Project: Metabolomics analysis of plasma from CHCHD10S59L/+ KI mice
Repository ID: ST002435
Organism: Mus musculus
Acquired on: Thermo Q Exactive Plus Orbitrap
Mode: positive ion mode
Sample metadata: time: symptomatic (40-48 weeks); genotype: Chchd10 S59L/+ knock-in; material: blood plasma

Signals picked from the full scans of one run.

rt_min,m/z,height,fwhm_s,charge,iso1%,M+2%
7.64,154.098,1.5e6,4,1,7,-
7.65,74.061,3.4e5,2,-,-,-
7.65,720.484,2.9e5,3,1,46,15
7.66,70.066,4.1e5,7,-,-,-
7.66,123.056,2.5e5,6,-,-,-
7.67,74.061,3.5e5,5,-,-,-
7.67,89.108,3.0e5,26,-,-,-
7.67,172.095,1.5e6,19,1,7,-
7.67,182.129,6.8e5,4,1,10,-
7.67,113.072,1.9e5,26,-,-,-
7.68,73.029,2.0e5,6,-,-,-
7.68,706.504,1.9e5,4,1,43,-
7.70,732.484,2.2e5,4,1,43,-
7.70,74.025,3.1e5,4,-,-,-
7.70,380.257,5.0e5,5,1,23,-
7.73,702.473,4.2e5,4,1,39,-
7.73,174.149,8.3e5,4,-,-,-
7.74,112.076,6.0e5,19,-,-,-
7.76,708.484,7.5e5,3,1,41,11
7.77,84.082,8.8e5,8,1,6,-
7.77,244.155,3.7e5,5,1,12,-
7.79,704.488,4.0e5,4,1,50,-
7.79,200.090,1.2e6,24,-,-,-
7.79,74.061,3.7e5,6,-,-,-
7.79,170.079,2.1e5,17,-,-,-
7.80,134.118,3.9e5,5,-,-,-
7.80,104.071,2.8e5,2,-,-,-
7.80,245.125,2.2e5,7,-,-,-
7.81,70.066,3.8e5,7,-,-,-
7.83,114.092,5.0e5,24,-,-,-
7.83,61.041,5.3e5,18,-,-,-
7.84,73.029,2.1e5,3,-,-,-
7.84,690.472,2.5e5,4,1,39,-
7.86,150.078,7.4e5,5,1,8,-
7.86,704.452,4.0e5,5,1,38,-
7.87,73.029,2.1e5,3,-,-,-
7.88,76.077,4.3e5,7,-,-,-
7.89,74.061,3.4e5,4,-,-,-
7.90,123.056,4.6e5,5,-,-,-
7.91,112.076,6.3e5,27,-,-,-
7.91,255.098,2.3e5,5,1,15,8
7.91,74.061,3.5e5,3,-,-,-
7.92,382.273,2.6e5,5,1,24,-
7.92,174.149,3.0e5,4,-,-,-
7.95,680.452,1.4e6,4,1,36,8
7.95,680.480,2.9e5,4,-,-,-
7.97,76.077,3.1e5,2,-,-,-
7.97,570.285,1.8e5,4,1,41,-
7.97,677.461,4.8e5,6,-,-,-
7.98,74.061,3.7e5,2,-,-,-
8.00,674.442,8.1e5,4,1,39,-
8.00,84.082,3.6e5,5,-,-,-
8.00,59.061,3.5e5,5,-,-,-
8.00,76.077,3.3e5,4,-,-,-
8.00,676.458,1.3e6,6,-,-,-
8.00,130.160,2.9e5,29,-,-,-
8.01,216.121,5.7e5,4,1,9,-
8.01,546.284,2.6e5,4,1,31,-
8.02,86.061,9.9e5,27,-,-,-
8.03,104.136,3.8e5,1,-,-,-
8.03,61.041,5.3e5,9,-,-,-
8.03,85.029,3.8e5,3,-,-,-
8.03,173.082,2.8e5,3,-,-,-
8.03,104.089,2.1e5,1,-,-,-
8.04,203.082,5.6e5,6,-,-,-
8.05,83.061,1.6e6,42,-,-,-
8.05,104.135,1.5e6,1,-,-,-
8.06,104.077,4.0e5,5,-,-,-
8.06,104.085,4.3e5,2,-,-,-
8.06,90.977,2.8e5,3,-,-,-
8.07,233.152,1.8e5,1,-,-,-
8.08,61.041,6.7e5,9,-,-,-
8.08,327.009,2.5e5,58,-,-,-
8.09,59.074,6.3e5,3,-,-,-
8.09,88.076,1.5e6,2,-,-,-
8.09,243.184,7.8e5,3,-,-,-
8.09,207.207,3.4e5,4,-,-,-
8.11,61.085,2.0e5,5,-,-,-
8.11,59.074,6.4e5,3,-,-,-
8.11,73.029,2.6e5,11,-,-,-
8.11,100.113,2.2e5,2,-,-,-
8.11,135.085,2.1e5,15,-,-,-
8.13,236.939,1.8e5,5,-,-,-
8.13,122.097,1.3e6,3,-,-,-
8.13,86.061,6.3e5,4,-,-,-
8.13,102.092,4.4e5,20,-,-,-
8.14,113.108,2.1e5,25,-,-,-
8.14,82.946,2.0e5,2,-,-,-
8.14,104.136,1.2e6,2,-,-,-
8.14,74.061,4.5e5,9,-,-,-
8.14,116.108,3.8e5,6,-,-,-
8.14,81.071,2.1e5,6,-,-,-
8.14,694.467,2.0e5,3,-,-,-
8.15,664.457,4.3e5,5,1,54,-
8.15,126.092,8.0e5,4,1,9,-
8.16,143.118,7.9e5,4,1,9,-
8.16,104.137,6.8e5,4,-,-,-
8.16,200.090,4.9e5,12,-,-,-
8.16,672.423,2.9e5,5,1,42,-
8.18,104.080,4.5e5,2,-,-,-
8.19,259.093,2.9e5,7,1,11,-
8.20,786.604,5.3e5,3,-,-,-
8.20,784.588,2.5e5,3,-,-,-
8.20,761.592,1.8e5,3,-,-,-
8.20,86.061,6.0e5,2,-,-,-
8.20,76.077,3.6e5,5,-,-,-
8.20,94.066,3.3e5,5,-,-,-
8.20,113.071,2.1e5,8,-,-,-
8.21,61.041,5.2e5,2,-,-,-
8.21,59.061,3.0e5,5,-,-,-
8.22,304.213,4.2e5,4,1,17,-
8.22,74.061,3.6e5,2,-,-,-
8.23,208.070,1.1e6,4,1,9,-
8.23,86.061,5.6e5,1,1,7,-
8.23,104.071,6.3e5,7,-,-,-
8.23,806.573,1.9e5,3,-,-,-
8.23,758.573,6.2e5,2,1,57,-
8.23,760.587,3.2e5,3,-,-,-
8.23,782.573,2.3e5,4,1,49,-
8.23,787.607,2.1e5,2,1,33,-
8.23,230.052,2.0e5,3,-,-,-
8.23,374.255,1.9e5,6,1,22,-
8.26,61.041,5.5e5,7,-,-,-
8.26,807.641,3.2e5,4,1,62,-
8.26,648.426,1.9e5,7,1,43,-
8.26,112.076,6.0e5,5,-,-,-
8.26,73.029,2.0e5,8,-,-,-
8.28,100.076,4.8e5,29,-,-,-
8.28,224.113,4.3e5,7,-,-,-
8.28,120.102,4.2e5,12,-,-,-
8.28,70.066,4.1e5,17,-,-,-
8.28,318.192,2.9e5,4,1,18,-
8.29,805.625,2.7e5,4,1,55,-
8.29,146.118,1.2e6,4,1,8,5
8.29,74.061,4.3e5,10,-,-,-
8.29,172.095,3.4e5,11,-,-,-
8.31,706.468,4.2e5,4,1,38,10
8.31,100.113,3.9e5,11,-,-,-
8.32,112.076,5.6e5,5,-,-,-
8.33,230.139,2.4e5,4,1,13,-
8.33,302.197,2.3e5,10,-,-,-
8.33,666.436,7.7e5,4,1,45,-
8.33,688.419,2.2e5,3,1,34,-
8.34,90.977,2.0e5,20,-,-,-
8.35,83.061,1.6e6,20,-,-,-
8.35,833.654,1.2e6,4,1,49,-
8.35,270.157,8.9e5,5,1,15,-
8.35,835.669,8.8e5,4,1,49,16
8.35,187.108,2.9e5,5,-,-,-
8.36,184.074,6.4e5,5,-,-,-
8.36,98.985,2.3e5,11,-,-,-
8.37,658.408,3.7e5,4,1,34,-
8.37,636.426,1.6e6,4,1,36,8
8.37,61.041,5.4e5,7,-,-,-
8.37,800.676,3.9e5,6,1,36,11
8.38,70.066,3.6e5,1,-,-,-
8.39,104.071,3.6e5,30,-,-,-
8.40,799.672,8.3e5,6,-,-,-
8.40,70.066,3.8e5,1,-,-,-
8.40,809.656,1.1e6,4,1,55,-
8.40,271.141,3.2e5,4,-,-,-
8.41,131.118,3.8e5,4,-,-,-
8.41,73.029,2.0e5,4,-,-,-
8.41,158.093,6.3e5,4,-,-,-
8.42,786.660,6.4e5,5,1,34,14
8.42,70.066,3.7e5,2,-,-,-
8.42,59.061,3.4e5,8,-,-,-
8.43,785.656,1.3e6,5,-,-,-
8.43,114.092,6.4e5,42,-,-,-
8.45,89.108,2.5e5,25,-,-,-
8.45,72.082,1.4e6,23,-,-,-
8.45,114.067,8.1e5,21,-,-,-
8.46,58.066,6.4e5,2,-,-,-
8.46,120.102,3.9e5,4,-,-,-
8.46,230.064,2.5e5,6,-,-,-
8.46,73.029,2.4e5,10,-,-,-
8.47,784.644,4.5e5,3,-,-,-
8.47,807.638,3.8e5,4,-,-,-
8.47,652.420,2.6e5,4,1,44,-
8.47,60.082,4.6e5,2,-,-,-
8.47,149.024,3.8e5,50,-,-,-
8.48,59.073,6.1e5,2,-,-,-
8.48,282.280,6.7e5,4,-,-,-
8.48,365.106,2.5e5,3,-,-,-
8.48,184.170,2.5e5,12,-,-,-
8.48,808.641,2.3e5,3,-,-,-
8.49,783.641,6.6e5,3,-,-,-
8.49,805.622,3.5e5,3,1,52,-
8.49,163.123,5.7e5,5,-,-,-
8.49,145.098,3.3e5,4,-,-,-
8.49,84.045,2.9e5,6,-,-,-
8.49,155.107,2.0e5,7,-,-,-
8.49,781.623,2.0e5,4,1,70,-
8.50,160.398,2.1e5,5,-,-,-
8.50,61.041,6.9e5,4,-,-,-
8.50,163.141,3.1e5,4,-,-,-
8.50,59.050,2.5e5,3,-,-,-
8.50,477.041,2.0e5,3,-,-,-
8.50,182.116,2.0e5,4,-,-,-
8.50,60.082,4.9e5,2,-,-,-
